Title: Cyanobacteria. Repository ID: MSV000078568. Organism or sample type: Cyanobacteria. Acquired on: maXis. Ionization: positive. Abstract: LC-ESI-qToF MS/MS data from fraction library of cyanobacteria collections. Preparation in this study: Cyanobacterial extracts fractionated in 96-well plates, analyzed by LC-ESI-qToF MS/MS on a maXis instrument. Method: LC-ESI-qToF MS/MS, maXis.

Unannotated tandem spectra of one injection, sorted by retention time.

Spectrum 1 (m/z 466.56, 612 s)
peakList:
  135.00: 10
  158.97: 7
  215.26: 8
  226.95: 9
  242.29: 8
  244.85: 6
  265.97: 9
  282.98: 6
  358.75: 8
  419.02: 9
  427.17: 9
  427.28: 62
  428.28: 8
  431.10: 8
  466.23: 8
  466.31: 9
  466.53: 100
  466.82: 10

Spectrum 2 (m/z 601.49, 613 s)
peakList:
  140.06: 6
  146.11: 5
  158.97: 16
  196.07: 5
  223.52: 4
  226.95: 9
  261.19: 5
  263.13: 5
  264.14: 6
  329.24: 5
  335.08: 6
  362.93: 5
  430.82: 5
  598.41: 8
  598.90: 5
  599.37: 6
  599.43: 6
  601.46: 100

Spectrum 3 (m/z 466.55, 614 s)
peakList:
  206.29: 4
  239.14: 6
  270.31: 6
  276.83: 5
  332.82: 5
  348.70: 6
  385.18: 4
  394.23: 7
  399.06: 5
  427.13: 5
  427.28: 60
  428.28: 9
  461.10: 4
  463.78: 5
  464.30: 7
  466.31: 7
  466.53: 100
  466.83: 5

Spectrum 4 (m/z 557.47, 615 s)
peakList:
  226.95: 6
  294.94: 9
  297.17: 7
  301.13: 7
  352.90: 7
  354.91: 7
  359.13: 7
  374.92: 8
  421.21: 9
  488.33: 10
  511.40: 6
  515.37: 6
  524.84: 6
  524.88: 7
  553.88: 9
  554.89: 8
  557.36: 8
  557.44: 100

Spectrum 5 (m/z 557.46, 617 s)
peakList:
  96.19: 4
  149.17: 4
  157.09: 6
  158.97: 5
  226.95: 9
  227.96: 5
  289.93: 5
  294.95: 5
  320.70: 5
  362.92: 7
  429.30: 4
  480.56: 4
  519.83: 5
  525.29: 4
  553.88: 8
  554.38: 7
  554.87: 5
  557.44: 100

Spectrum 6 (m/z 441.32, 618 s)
peakList:
  140.05: 8
  171.00: 6
  187.13: 6
  201.94: 6
  226.95: 7
  319.33: 6
  325.37: 6
  371.16: 11
  372.98: 7
  395.46: 6
  399.19: 6
  406.21: 6
  423.05: 6
  438.27: 7
  438.49: 9
  439.29: 17
  441.16: 6
  441.30: 100

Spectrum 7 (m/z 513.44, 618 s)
peakList:
  158.97: 13
  226.95: 10
  242.94: 12
  243.93: 7
  294.94: 7
  308.89: 10
  316.46: 10
  342.80: 8
  380.42: 7
  477.32: 7
  478.79: 9
  510.06: 9
  510.35: 7
  510.46: 7
  510.57: 11
  511.56: 12
  511.82: 7
  513.41: 100

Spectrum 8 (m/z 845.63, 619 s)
peakList:
  158.96: 12
  226.95: 20
  238.90: 8
  320.87: 8
  413.12: 8
  427.28: 100
  428.29: 26
  429.21: 8
  429.27: 10
  439.28: 21
  440.28: 18
  441.30: 62
  442.06: 10
  442.31: 18
  443.25: 23
  445.26: 13
  573.79: 8
  743.82: 9

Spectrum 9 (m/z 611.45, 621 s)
peakList:
  104.08: 5
  137.06: 6
  200.95: 9
  226.95: 10
  258.99: 4
  263.13: 4
  314.22: 5
  430.91: 4
  473.82: 4
  474.42: 5
  485.34: 4
  576.37: 5
  583.90: 4
  585.90: 6
  608.95: 11
  609.45: 8
  611.34: 5
  611.42: 100

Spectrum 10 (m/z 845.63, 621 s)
peakList:
  126.06: 5
  158.96: 5
  210.82: 5
  226.95: 16
  364.04: 7
  419.27: 5
  427.28: 75
  428.29: 59
  429.29: 17
  430.92: 9
  439.28: 9
  441.30: 100
  442.30: 18
  443.25: 13
  456.85: 6
  708.79: 5
  711.11: 7
  844.08: 7

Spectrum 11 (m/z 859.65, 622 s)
peakList:
  158.96: 5
  226.95: 6
  315.15: 5
  317.16: 4
  352.35: 4
  439.17: 4
  439.28: 22
  440.29: 10
  441.30: 100
  441.46: 4
  442.30: 31
  443.26: 13
  443.30: 5
  444.32: 6
  448.91: 4
  457.28: 5
  556.87: 4
  859.60: 6

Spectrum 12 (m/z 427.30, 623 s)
peakList:
  158.96: 4
  200.64: 3
  214.12: 3
  226.95: 45
  263.05: 3
  268.82: 3
  294.93: 3
  357.15: 3
  364.35: 3
  380.44: 4
  385.17: 3
  385.64: 3
  424.49: 4
  424.79: 3
  425.29: 8
  425.36: 43
  425.49: 5
  427.28: 100

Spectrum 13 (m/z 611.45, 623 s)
peakList:
  158.96: 5
  159.14: 7
  197.11: 5
  200.95: 9
  226.95: 12
  252.88: 6
  302.71: 5
  336.93: 6
  362.93: 5
  388.85: 9
  441.29: 8
  441.32: 5
  496.20: 5
  576.38: 6
  604.05: 5
  609.07: 6
  609.46: 5
  611.42: 100

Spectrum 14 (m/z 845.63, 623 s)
peakList:
  66.35: 4
  90.80: 5
  171.00: 7
  226.95: 12
  258.07: 5
  316.19: 4
  317.68: 5
  362.93: 5
  427.28: 100
  428.28: 25
  429.04: 6
  438.91: 4
  439.28: 6
  439.34: 5
  440.28: 5
  441.30: 86
  442.30: 25
  443.30: 9

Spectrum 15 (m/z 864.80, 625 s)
peakList:
  158.97: 7
  226.95: 15
  287.65: 7
  302.17: 7
  310.58: 7
  344.86: 7
  441.30: 88
  442.30: 100
  442.40: 8
  443.25: 20
  443.30: 49
  444.30: 8
  445.29: 7
  447.28: 7
  457.27: 11
  458.27: 9
  592.86: 7
  861.60: 7

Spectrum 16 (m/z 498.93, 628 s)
peakList:
  158.96: 39
  184.89: 14
  209.47: 15
  226.95: 100
  228.95: 15
  268.93: 11
  294.94: 10
  306.90: 10
  325.20: 10
  362.93: 11
  364.90: 11
  407.21: 12
  495.32: 10
  495.57: 12
  496.57: 17
  496.82: 17
  497.29: 10
  499.28: 11

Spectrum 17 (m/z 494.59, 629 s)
peakList:
  158.97: 10
  216.92: 6
  226.95: 16
  227.17: 6
  233.85: 6
  242.21: 7
  242.29: 7
  252.87: 7
  349.14: 6
  362.75: 6
  362.93: 10
  427.27: 10
  429.13: 6
  437.24: 6
  439.31: 6
  492.41: 8
  494.48: 7
  494.56: 100

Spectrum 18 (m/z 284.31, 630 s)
peakList:
  63.18: 5
  65.53: 6
  103.97: 4
  106.16: 4
  109.11: 5
  129.09: 5
  167.47: 5
  200.11: 5
  215.89: 4
  220.86: 4
  224.87: 4
  243.89: 5
  244.06: 5
  245.07: 5
  245.89: 4
  268.30: 6
  284.14: 5
  284.29: 100

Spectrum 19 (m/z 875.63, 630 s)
peakList:
  158.96: 8
  174.96: 4
  175.11: 6
  223.09: 5
  226.95: 15
  362.93: 7
  370.99: 6
  388.83: 4
  418.83: 5
  430.91: 8
  439.27: 5
  441.29: 10
  456.84: 6
  457.27: 100
  458.27: 46
  459.27: 19
  566.89: 5
  600.91: 5

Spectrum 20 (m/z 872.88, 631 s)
peakList:
  104.76: 4
  160.97: 4
  226.95: 12
  288.92: 4
  348.52: 4
  362.93: 6
  388.84: 5
  441.30: 14
  443.31: 7
  453.31: 13
  455.26: 7
  457.27: 100
  458.27: 34
  459.28: 9
  566.89: 7
  634.88: 4
  686.75: 4
  702.86: 6

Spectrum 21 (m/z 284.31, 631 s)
peakList:
  62.53: 5
  86.03: 5
  98.20: 4
  103.48: 3
  156.14: 4
  158.96: 4
  165.17: 4
  185.11: 4
  200.20: 4
  210.89: 4
  226.89: 5
  229.23: 4
  242.02: 4
  243.92: 4
  268.31: 4
  282.27: 3
  284.29: 100

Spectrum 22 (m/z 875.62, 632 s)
peakList:
  158.97: 4
  216.93: 4
  226.95: 10
  287.65: 4
  307.11: 5
  320.86: 5
  329.24: 4
  353.33: 4
  362.92: 4
  401.93: 4
  436.86: 4
  441.30: 7
  450.74: 4
  454.32: 4
  457.27: 100
  458.27: 31
  459.27: 18
  460.27: 5

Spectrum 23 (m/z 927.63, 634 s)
peakList:
  226.95: 13
  237.89: 6
  419.31: 5
  420.34: 5
  424.49: 5
  441.30: 100
  442.30: 22
  468.45: 5
  505.02: 5
  505.37: 5
  506.56: 5
  508.58: 11
  509.29: 13
  509.58: 7
  510.56: 9
  522.61: 5
  837.89: 7
  923.00: 5

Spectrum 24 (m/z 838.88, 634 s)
peakList:
  158.97: 25
  226.95: 100
  362.93: 18
  420.89: 14
  421.23: 12
  421.34: 18
  424.48: 16
  430.91: 26
  431.92: 13
  441.29: 52
  442.30: 14
  498.91: 30
  566.89: 68
  568.89: 14
  613.86: 14
  634.88: 22
  635.88: 18
  702.87: 38

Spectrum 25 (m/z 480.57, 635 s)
peakList:
  134.08: 2
  213.04: 2
  227.95: 2
  238.91: 2
  306.09: 2
  306.89: 2
  315.15: 3
  334.36: 2
  381.87: 2
  401.38: 2
  422.13: 2
  441.22: 2
  441.30: 100
  441.60: 2
  442.21: 2
  442.30: 35
  443.31: 6
  480.55: 16

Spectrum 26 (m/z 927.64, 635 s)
peakList:
  226.95: 36
  320.87: 13
  328.51: 10
  388.85: 13
  430.92: 10
  441.30: 100
  442.30: 51
  443.29: 14
  446.88: 9
  507.13: 15
  508.59: 28
  509.29: 22
  509.59: 14
  510.28: 9
  510.56: 9
  796.79: 10
  859.61: 13
  860.60: 10

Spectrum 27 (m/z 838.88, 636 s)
peakList:
  158.96: 25
  226.95: 100
  227.96: 10
  362.93: 11
  419.29: 9
  421.23: 9
  430.91: 31
  441.30: 22
  442.31: 8
  498.90: 12
  566.89: 48
  634.87: 19
  636.88: 11
  702.87: 40
  703.88: 11
  770.85: 11
  837.04: 8
  838.84: 15

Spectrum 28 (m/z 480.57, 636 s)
peakList:
  172.61: 1
  193.23: 2
  207.77: 1
  225.36: 1
  239.24: 2
  239.96: 1
  315.16: 2
  398.99: 2
  411.11: 1
  439.28: 2
  441.20: 2
  441.30: 100
  442.30: 30
  442.40: 2
  443.30: 5
  477.31: 1
  480.55: 13
  480.80: 1

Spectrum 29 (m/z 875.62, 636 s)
peakList:
  158.97: 7
  226.95: 14
  227.95: 9
  362.93: 9
  376.00: 6
  441.30: 17
  442.31: 16
  453.29: 8
  453.33: 7
  454.29: 6
  454.32: 8
  455.31: 7
  456.32: 7
  457.27: 100
  458.27: 43
  459.27: 25
  460.28: 8
  608.88: 7

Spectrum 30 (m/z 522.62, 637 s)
peakList:
  184.89: 14
  190.08: 9
  200.95: 12
  226.95: 11
  234.08: 10
  243.18: 8
  320.86: 18
  320.98: 9
  340.18: 8
  340.36: 9
  378.39: 8
  388.85: 17
  396.99: 10
  441.29: 33
  443.31: 9
  506.59: 10
  522.60: 100
  522.82: 9

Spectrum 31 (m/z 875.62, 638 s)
peakList:
  158.96: 7
  226.95: 8
  292.64: 5
  320.86: 4
  399.23: 4
  430.91: 7
  441.30: 21
  442.30: 8
  453.29: 4
  454.30: 6
  455.31: 23
  456.32: 8
  457.27: 100
  458.27: 25
  459.27: 8
  498.91: 4
  500.89: 4
  566.89: 4

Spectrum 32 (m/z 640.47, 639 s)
peakList:
  92.12: 7
  158.96: 7
  173.16: 8
  200.95: 7
  226.95: 11
  243.67: 7
  330.24: 9
  439.15: 7
  571.03: 10
  611.43: 7
  629.94: 9
  637.32: 8
  637.40: 7
  637.97: 8
  638.47: 7
  638.97: 8
  640.44: 100
  640.86: 7

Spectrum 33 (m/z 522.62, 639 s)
peakList:
  107.64: 6
  158.97: 5
  184.89: 14
  185.89: 5
  252.88: 13
  270.31: 6
  299.97: 6
  320.86: 17
  357.15: 5
  362.78: 5
  363.94: 6
  388.85: 8
  441.30: 24
  453.29: 6
  455.32: 5
  519.39: 6
  520.48: 6
  522.60: 100

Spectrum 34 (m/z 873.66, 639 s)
peakList:
  198.60: 7
  226.95: 40
  252.88: 11
  430.91: 11
  441.30: 93
  442.30: 39
  453.30: 19
  454.30: 12
  455.31: 75
  456.32: 24
  457.15: 12
  457.27: 100
  457.37: 9
  458.27: 38
  459.27: 17
  460.27: 9
  566.89: 12
  873.61: 8

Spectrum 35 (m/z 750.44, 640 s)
peakList:
  158.96: 4
  226.95: 8
  227.97: 2
  362.92: 2
  430.92: 3
  441.30: 6
  498.92: 3
  653.33: 2
  693.35: 4
  709.38: 100
  710.38: 50
  711.38: 43
  712.38: 21
  713.39: 6
  746.84: 2
  747.85: 3
  750.40: 5
  750.43: 2

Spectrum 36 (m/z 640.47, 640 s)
peakList:
  183.21: 5
  219.06: 5
  226.95: 9
  330.74: 6
  336.93: 5
  362.93: 5
  441.30: 9
  447.89: 5
  462.35: 5
  569.82: 7
  569.88: 6
  576.14: 5
  598.41: 6
  637.96: 6
  638.65: 5
  638.69: 5
  638.97: 6
  640.44: 100

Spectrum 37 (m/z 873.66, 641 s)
peakList:
  158.96: 7
  226.95: 12
  227.96: 5
  294.93: 7
  430.92: 10
  441.30: 100
  442.30: 24
  443.29: 13
  453.30: 16
  455.31: 88
  456.31: 43
  456.75: 5
  457.27: 71
  458.28: 29
  459.28: 6
  498.84: 5
  498.90: 9
  702.87: 7

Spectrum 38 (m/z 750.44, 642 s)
peakList:
  158.96: 2
  226.95: 4
  430.91: 2
  441.30: 8
  633.42: 2
  653.31: 2
  654.32: 2
  693.35: 3
  694.35: 2
  695.34: 2
  709.38: 100
  709.49: 2
  710.38: 39
  711.38: 58
  712.38: 30
  713.38: 5
  750.41: 3
  750.50: 2

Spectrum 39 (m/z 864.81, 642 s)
peakList:
  226.95: 5
  256.02: 2
  358.15: 2
  379.92: 2
  386.64: 2
  388.84: 2
  430.91: 3
  441.03: 2
  441.30: 100
  442.30: 97
  443.30: 42
  443.69: 2
  444.30: 9
  445.31: 2
  498.90: 2
  645.37: 2
  660.79: 2
  730.46: 2

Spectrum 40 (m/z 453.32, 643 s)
peakList:
  96.24: 28
  184.89: 28
  200.21: 33
  249.81: 34
  252.87: 25
  329.16: 35
  369.92: 23
  371.17: 21
  385.16: 26
  403.32: 23
  431.04: 32
  450.73: 24
  451.35: 21
  453.29: 100

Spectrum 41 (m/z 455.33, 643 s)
peakList:
  120.99: 4
  158.96: 2
  190.98: 2
  230.25: 3
  261.08: 2
  310.04: 3
  315.17: 3
  319.01: 2
  320.86: 5
  348.79: 2
  385.17: 2
  404.67: 2
  447.96: 3
  452.47: 2
  453.30: 6
  454.95: 2
  455.31: 100
  455.50: 2

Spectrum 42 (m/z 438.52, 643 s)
peakList:
  78.06: 3
  199.57: 3
  218.28: 5
  243.29: 4
  264.45: 4
  302.93: 4
  305.16: 4
  307.26: 4
  315.08: 3
  364.22: 5
  366.08: 4
  371.16: 8
  373.53: 3
  410.65: 3
  411.15: 3
  418.85: 3
  428.95: 4
  438.50: 100

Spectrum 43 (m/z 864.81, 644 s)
peakList:
  226.95: 5
  315.15: 5
  362.92: 2
  388.86: 4
  405.63: 2
  441.30: 100
  442.30: 87
  443.30: 41
  444.31: 3
  449.37: 2
  451.21: 2
  455.32: 2
  459.30: 2
  634.88: 3
  694.83: 3
  702.86: 2
  860.62: 10
  861.61: 6

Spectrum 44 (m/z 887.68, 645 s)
peakList:
  226.95: 28
  294.94: 10
  315.15: 12
  329.18: 8
  347.33: 9
  362.92: 12
  430.91: 10
  447.91: 13
  455.31: 100
  455.39: 9
  456.31: 58
  457.26: 26
  457.33: 10
  458.26: 13
  466.53: 29
  467.31: 12
  467.53: 15
  850.07: 9

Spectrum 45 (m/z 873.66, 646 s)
peakList:
  226.95: 3
  315.15: 2
  329.17: 2
  362.92: 2
  430.92: 2
  438.50: 7
  439.50: 3
  441.30: 83
  442.30: 27
  443.30: 5
  453.30: 2
  455.31: 100
  456.32: 32
  457.27: 8
  457.32: 5
  458.27: 2
  566.89: 2
  873.62: 3

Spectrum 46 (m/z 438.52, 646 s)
peakList:
  76.72: 3
  88.76: 3
  109.78: 3
  158.97: 3
  184.89: 3
  217.84: 3
  226.95: 3
  301.18: 3
  309.64: 3
  315.15: 4
  351.85: 3
  371.16: 6
  372.17: 3
  375.55: 3
  383.44: 3
  397.79: 3
  403.57: 3
  438.50: 100

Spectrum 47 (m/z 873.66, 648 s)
peakList:
  226.95: 3
  315.16: 1
  430.91: 1
  438.50: 4
  439.51: 3
  441.30: 100
  442.30: 28
  443.30: 4
  455.31: 80
  456.32: 25
  457.27: 5
  457.32: 5
  458.28: 2
  458.32: 1
  566.89: 1
  873.61: 3

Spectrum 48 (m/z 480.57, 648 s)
peakList:
  150.04: 5
  192.95: 3
  204.98: 3
  226.96: 4
  276.46: 3
  283.74: 4
  293.18: 3
  295.79: 4
  298.92: 4
  322.08: 3
  416.42: 4
  436.77: 3
  441.12: 3
  441.30: 100
  442.30: 23
  443.30: 5
  478.19: 3
  480.55: 40

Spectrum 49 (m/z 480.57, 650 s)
peakList:
  75.91: 7
  102.09: 6
  149.02: 12
  150.03: 6
  225.65: 7
  229.27: 6
  238.27: 8
  291.01: 6
  293.19: 6
  361.04: 6
  437.00: 5
  441.30: 91
  441.40: 8
  442.30: 37
  443.31: 8
  449.06: 5
  480.55: 100
  480.65: 6

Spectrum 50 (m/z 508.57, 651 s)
peakList:
  178.66: 5
  184.89: 5
  226.95: 10
  226.97: 5
  256.26: 8
  271.25: 6
  282.30: 5
  284.29: 7
  306.90: 7
  371.17: 8
  439.06: 6
  439.15: 6
  441.29: 48
  442.30: 13
  492.25: 6
  492.64: 6
  508.40: 6
  508.54: 100

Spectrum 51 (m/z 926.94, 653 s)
peakList:
  113.82: 4
  158.97: 5
  226.95: 10
  227.96: 7
  242.93: 4
  276.97: 4
  388.85: 8
  441.29: 18
  494.56: 100
  495.57: 28
  496.58: 14
  498.90: 5
  508.56: 6
  510.55: 6
  519.84: 5
  540.88: 5
  923.00: 7
  924.92: 5

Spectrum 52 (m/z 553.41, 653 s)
peakList:
  107.07: 10
  158.96: 11
  284.32: 10
  303.62: 11
  329.18: 11
  397.72: 11
  404.90: 10
  441.29: 10
  442.30: 12
  455.31: 100
  456.31: 35
  457.32: 12
  508.54: 10
  550.62: 16
  551.35: 11
  551.62: 11
  553.38: 41
  553.60: 14

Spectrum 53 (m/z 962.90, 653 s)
peakList:
  158.96: 13
  226.95: 36
  227.96: 10
  323.15: 8
  329.24: 9
  441.30: 15
  454.51: 9
  455.31: 100
  456.32: 48
  457.31: 10
  457.55: 9
  531.53: 11
  533.55: 9
  634.88: 12
  646.83: 9
  826.72: 10
  859.79: 9
  864.84: 9

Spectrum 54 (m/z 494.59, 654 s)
peakList:
  158.96: 2
  226.95: 10
  242.29: 2
  271.32: 1
  294.94: 1
  315.15: 2
  362.93: 2
  381.80: 1
  388.86: 1
  409.70: 1
  425.13: 1
  455.31: 44
  456.32: 19
  457.31: 2
  492.30: 1
  492.55: 2
  494.32: 1
  494.57: 100

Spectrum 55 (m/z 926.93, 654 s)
peakList:
  198.95: 5
  200.95: 5
  226.95: 28
  288.92: 6
  430.91: 6
  441.29: 7
  455.31: 15
  456.32: 7
  489.43: 5
  493.11: 5
  494.57: 100
  495.57: 44
  496.58: 15
  524.83: 6
  745.42: 5
  770.89: 5
  796.78: 7
  923.01: 8

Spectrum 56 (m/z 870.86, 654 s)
peakList:
  158.96: 3
  171.00: 3
  226.95: 7
  283.25: 2
  315.16: 3
  362.92: 3
  430.91: 4
  438.50: 23
  439.50: 8
  440.51: 3
  441.30: 75
  442.30: 29
  443.31: 3
  455.31: 100
  456.32: 29
  457.32: 2
  566.88: 2
  867.58: 3

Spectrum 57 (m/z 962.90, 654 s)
peakList:
  50.53: 12
  177.55: 12
  216.92: 15
  226.95: 14
  280.90: 11
  357.21: 12
  447.90: 10
  455.31: 100
  456.32: 48
  457.32: 18
  458.32: 11
  471.29: 10
  481.75: 10
  486.82: 10
  531.52: 17
  532.55: 16
  566.41: 11
  695.60: 12

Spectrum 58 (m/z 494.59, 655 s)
peakList:
  90.98: 1
  158.96: 2
  177.12: 1
  226.95: 9
  242.28: 1
  243.29: 1
  263.06: 1
  348.19: 1
  350.23: 1
  362.92: 1
  445.77: 1
  454.73: 1
  455.31: 58
  455.43: 1
  456.32: 13
  457.32: 2
  492.55: 1
  494.57: 100

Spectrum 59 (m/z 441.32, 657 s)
peakList:
  147.18: 1
  187.23: 1
  200.76: 1
  232.23: 1
  265.35: 1
  308.42: 1
  326.86: 2
  357.14: 1
  371.16: 3
  372.17: 2
  424.93: 1
  438.50: 37
  439.15: 1
  439.19: 1
  439.28: 1
  439.43: 1
  439.50: 23
  441.30: 100

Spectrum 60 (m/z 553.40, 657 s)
peakList:
  79.56: 7
  123.06: 11
  158.96: 9
  216.92: 7
  236.98: 7
  243.69: 8
  252.72: 7
  315.15: 7
  397.16: 8
  441.31: 11
  455.31: 100
  456.32: 32
  508.55: 14
  516.51: 9
  520.58: 7
  550.61: 7
  551.64: 7
  553.38: 52

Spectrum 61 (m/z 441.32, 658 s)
peakList:
  89.48: 1
  152.17: 2
  185.89: 1
  226.95: 1
  238.48: 2
  264.97: 1
  277.42: 2
  306.89: 2
  315.16: 1
  321.49: 2
  371.16: 6
  387.89: 2
  438.41: 2
  438.50: 43
  438.80: 2
  439.51: 31
  441.30: 100
  441.50: 1

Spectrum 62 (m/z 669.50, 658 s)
peakList:
  158.96: 13
  177.15: 11
  186.03: 11
  226.95: 14
  235.13: 45
  237.00: 11
  237.13: 14
  249.15: 11
  279.97: 9
  362.92: 28
  371.16: 11
  430.91: 16
  455.32: 14
  597.48: 11
  634.88: 17
  667.47: 20
  669.46: 100
  669.61: 15

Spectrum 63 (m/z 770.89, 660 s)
peakList:
  158.97: 19
  226.95: 100
  227.96: 11
  335.56: 8
  362.93: 36
  430.91: 53
  431.92: 15
  455.31: 12
  473.84: 7
  498.90: 51
  499.90: 23
  566.89: 62
  634.87: 20
  635.87: 8
  636.89: 12
  702.88: 11
  705.63: 7
  770.85: 9

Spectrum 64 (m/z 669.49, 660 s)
peakList:
  90.98: 7
  158.96: 9
  198.88: 6
  224.32: 6
  226.81: 7
  226.95: 26
  235.13: 32
  332.96: 7
  362.93: 17
  430.91: 10
  455.32: 13
  566.89: 7
  582.91: 7
  640.43: 7
  667.42: 7
  667.49: 9
  669.47: 100
  669.75: 6

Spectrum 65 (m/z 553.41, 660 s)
peakList:
  122.09: 16
  216.94: 11
  226.95: 14
  270.28: 8
  315.15: 14
  420.89: 8
  420.95: 8
  430.89: 9
  454.49: 8
  455.31: 100
  456.31: 40
  485.37: 9
  507.62: 10
  508.55: 12
  548.15: 8
  550.63: 30
  551.64: 12
  553.39: 15

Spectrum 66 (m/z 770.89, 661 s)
peakList:
  158.96: 19
  226.95: 100
  227.95: 9
  235.13: 10
  294.94: 11
  362.92: 36
  363.93: 11
  417.02: 10
  430.91: 49
  473.07: 19
  498.90: 60
  499.90: 11
  500.92: 9
  566.89: 42
  634.88: 22
  701.41: 10
  702.87: 15
  704.63: 10

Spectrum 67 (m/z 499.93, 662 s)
peakList:
  90.98: 8
  158.96: 30
  184.89: 16
  226.95: 100
  227.96: 11
  240.55: 8
  293.98: 7
  294.93: 17
  320.86: 15
  362.93: 18
  388.85: 7
  429.12: 7
  455.31: 23
  456.31: 56
  457.32: 13
  496.57: 12
  496.82: 7
  497.32: 7

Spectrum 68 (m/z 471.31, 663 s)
peakList:
  189.01: 5
  200.95: 8
  226.95: 5
  268.96: 4
  313.56: 5
  336.93: 4
  351.70: 4
  363.97: 5
  395.33: 5
  397.13: 5
  406.22: 6
  465.87: 4
  468.32: 7
  468.80: 5
  469.33: 100
  469.39: 7
  471.28: 19
  471.33: 19

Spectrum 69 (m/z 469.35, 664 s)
peakList:
  82.76: 3
  158.96: 3
  200.95: 4
  225.15: 3
  242.93: 4
  265.96: 5
  329.16: 7
  341.25: 3
  465.61: 3
  466.32: 5
  466.53: 18
  466.82: 4
  467.06: 4
  467.31: 7
  467.54: 20
  467.78: 3
  467.80: 3
  469.33: 100

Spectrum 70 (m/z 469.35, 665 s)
peakList:
  132.99: 2
  200.95: 3
  226.95: 2
  264.93: 2
  265.96: 2
  307.86: 2
  309.42: 2
  363.77: 2
  425.14: 3
  431.02: 2
  449.87: 2
  464.93: 2
  466.36: 2
  466.53: 11
  467.31: 5
  467.53: 10
  469.33: 100
  469.62: 2

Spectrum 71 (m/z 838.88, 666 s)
peakList:
  71.85: 9
  158.97: 13
  216.93: 10
  226.95: 100
  242.93: 14
  294.94: 13
  362.92: 26
  430.92: 24
  455.32: 11
  498.89: 13
  566.88: 33
  567.88: 13
  634.87: 13
  702.86: 40
  703.84: 12
  770.85: 10
  838.55: 10
  838.82: 14

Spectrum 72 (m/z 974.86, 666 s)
peakList:
  63.22: 9
  82.62: 10
  158.96: 11
  226.95: 100
  276.64: 9
  294.94: 27
  295.94: 8
  362.92: 50
  368.99: 8
  430.91: 38
  455.30: 9
  592.80: 8
  634.90: 15
  702.85: 17
  770.84: 13
  838.85: 15
  906.84: 9
  924.75: 8

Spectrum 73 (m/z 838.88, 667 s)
peakList:
  158.96: 32
  160.97: 12
  226.95: 100
  294.94: 11
  362.93: 38
  363.92: 11
  401.96: 9
  430.91: 41
  469.32: 10
  498.90: 29
  566.89: 67
  567.88: 11
  634.87: 23
  702.86: 56
  770.85: 16
  771.86: 12
  838.58: 10
  838.83: 10

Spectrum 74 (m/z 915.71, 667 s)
peakList:
  158.97: 11
  226.95: 22
  430.92: 25
  469.33: 100
  470.33: 36
  471.28: 15
  471.33: 16
  480.55: 19
  482.53: 16
  485.30: 13
  495.57: 18
  552.87: 10
  582.50: 12
  625.22: 13
  763.28: 11
  910.32: 11
  911.62: 13
  913.70: 19
